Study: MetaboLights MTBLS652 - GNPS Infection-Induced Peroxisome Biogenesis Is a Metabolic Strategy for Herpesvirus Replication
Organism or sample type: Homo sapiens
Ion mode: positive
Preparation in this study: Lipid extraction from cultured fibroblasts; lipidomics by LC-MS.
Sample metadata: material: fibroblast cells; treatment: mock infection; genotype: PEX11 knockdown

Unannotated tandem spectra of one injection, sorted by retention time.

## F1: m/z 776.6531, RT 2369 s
# +++ [> 25 %]
759.1848 / 758.4495 / 730.2950 / 716.1746 / 661.8364
# ++ [5–25 %]
756.0521 / 732.3517 / 519.0263 / 516.7047 / 495.1751

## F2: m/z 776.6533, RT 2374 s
# +++ [> 25 %]
752.8820 / 730.1331 / 568.2202 / 392.2976
# ++ [5–25 %]
758.5961 / 757.8607 / 732.9192 / 718.5406 / 376.0486 / 371.0296

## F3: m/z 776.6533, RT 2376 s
# +++ [> 25 %]
730.6865 / 729.9661 / 635.5056 / 538.2374 / 370.8980
# ++ [5–25 %]
718.0286 / 713.0872 / 686.1685 / 633.5236 / 457.3677

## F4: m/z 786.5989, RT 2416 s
# +++ [> 25 %]
645.2524
# ++ [5–25 %]
758.3029 / 742.1662 / 739.6852 / 738.1843 / 629.3795 / 624.3467 / 447.0774 / 393.2411 / 294.1803

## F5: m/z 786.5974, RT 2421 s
# +++ [> 25 %]
768.3514 / 645.2410
# ++ [5–25 %]
687.9879 / 610.4425 / 568.3229 / 455.9451 / 449.2128 / 393.6683 / 281.1341
# + [≤ 5 %]
293.1148

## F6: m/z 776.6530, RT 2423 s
# +++ [> 25 %]
759.2744 / 758.3337 / 740.0788 / 731.5686 / 684.0344 / 668.9253 / 658.4398 / 637.7309 / 591.4792 / 575.3785

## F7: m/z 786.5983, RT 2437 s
# +++ [> 25 %]
768.4655 / 645.3243
# ++ [5–25 %]
769.2368 / 726.7899 / 650.7984 / 624.2928 / 519.3715 / 393.2467 / 392.4538 / 353.2035

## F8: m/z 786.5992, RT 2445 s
# +++ [> 25 %]
768.8452 / 768.3036 / 749.5178 / 645.1859
# ++ [5–25 %]
726.8811 / 725.6755 / 688.1288 / 687.5305 / 652.9600 / 645.7029

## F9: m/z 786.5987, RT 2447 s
# +++ [> 25 %]
768.3679 / 645.3762
# ++ [5–25 %]
769.1329 / 721.9478 / 687.8931 / 669.4205 / 584.4175 / 571.2041 / 414.4215 / 393.1687

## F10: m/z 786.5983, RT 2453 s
# +++ [> 25 %]
768.3559 / 645.4526
# ++ [5–25 %]
769.3640 / 751.5398 / 742.1985 / 740.1102 / 704.3760 / 583.9625 / 533.1710 / 394.3269

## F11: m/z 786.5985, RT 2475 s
# +++ [> 25 %]
769.3366 / 768.4671 / 645.4005 / 430.1326
# ++ [5–25 %]
738.2808 / 727.2615 / 654.4398 / 629.0339 / 592.8335 / 431.1161

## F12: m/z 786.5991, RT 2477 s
# +++ [> 25 %]
768.3411 / 645.4456 / 644.9091 / 475.9380
# ++ [5–25 %]
769.2537 / 567.9091 / 564.9585 / 535.3613 / 430.3321 / 227.2775
